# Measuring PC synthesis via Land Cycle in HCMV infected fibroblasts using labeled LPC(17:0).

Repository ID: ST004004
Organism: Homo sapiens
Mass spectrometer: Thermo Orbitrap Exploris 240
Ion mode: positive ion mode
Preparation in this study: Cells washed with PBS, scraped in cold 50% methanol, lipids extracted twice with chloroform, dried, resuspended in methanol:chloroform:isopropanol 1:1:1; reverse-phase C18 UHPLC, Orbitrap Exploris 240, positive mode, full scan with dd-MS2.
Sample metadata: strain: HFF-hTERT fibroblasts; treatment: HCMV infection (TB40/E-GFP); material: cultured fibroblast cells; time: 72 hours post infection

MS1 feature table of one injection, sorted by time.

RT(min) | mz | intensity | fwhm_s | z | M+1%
8.96 | 876.765 | 7.4e5 | 35 | - | -
8.96 | 313.274 | 6.5e5 | 6 | 1 | 24
8.96 | 752.676 | 6.4e5 | 21 | 1 | 61
8.96 | 656.617 | 3.9e5 | 4 | 1 | 43
8.96 | 780.671 | 3.9e5 | 34 | - | -
8.96 | 1267.144 | 3.9e5 | 5 | 1 | 92
8.96 | 1216.066 | 3.8e5 | 3 | 1 | 73
8.96 | 853.653 | 3.0e5 | 22 | - | -
8.96 | 831.693 | 2.7e5 | 17 | - | -
8.96 | 819.690 | 2.5e5 | 20 | - | -
8.96 | 635.502 | 1.7e5 | 4 | - | -
8.96 | 838.749 | 1.5e5 | 23 | - | -
8.96 | 920.791 | 1.4e5 | 6 | - | -
8.96 | 964.818 | 1.3e5 | 16 | - | -
8.96 | 936.822 | 1.2e5 | 15 | - | -
8.96 | 882.694 | 1.1e5 | 10 | - | -
8.96 | 1012.854 | 1.0e5 | 7 | - | -
8.96 | 922.806 | 9.8e4 | 4 | - | -
8.96 | 822.714 | 9.5e4 | 6 | - | -
8.97 | 687.514 | 2.6e5 | 4 | - | -
8.97 | 830.721 | 2.3e5 | 8 | - | -
8.97 | 914.783 | 2.3e5 | 13 | - | -
8.97 | 828.726 | 2.1e5 | 21 | - | -
8.97 | 839.716 | 1.8e5 | 8 | - | -
8.97 | 863.753 | 1.7e5 | 32 | - | -
8.97 | 502.410 | 1.4e5 | 44 | - | -
8.97 | 933.715 | 1.2e5 | 15 | - | -
8.97 | 920.754 | 1.1e5 | 14 | - | -
8.97 | 916.769 | 1.1e5 | 10 | - | -
8.97 | 900.729 | 1.1e5 | 14 | - | -
8.98 | 829.721 | 2.6e5 | 5 | - | -
8.98 | 759.654 | 2.0e5 | 33 | - | -
8.98 | 673.538 | 1.6e5 | 43 | - | -
8.98 | 601.519 | 1.6e5 | 17 | - | -
8.98 | 586.452 | 1.1e5 | 13 | - | -
8.99 | 726.624 | 1.2e5 | 5 | - | -
9.00 | 874.714 | 1.4e5 | 21 | - | -
9.02 | 872.700 | 5.6e5 | 12 | - | -
9.02 | 624.629 | 5.0e5 | 5 | - | -
9.02 | 668.655 | 2.1e5 | 12 | - | -
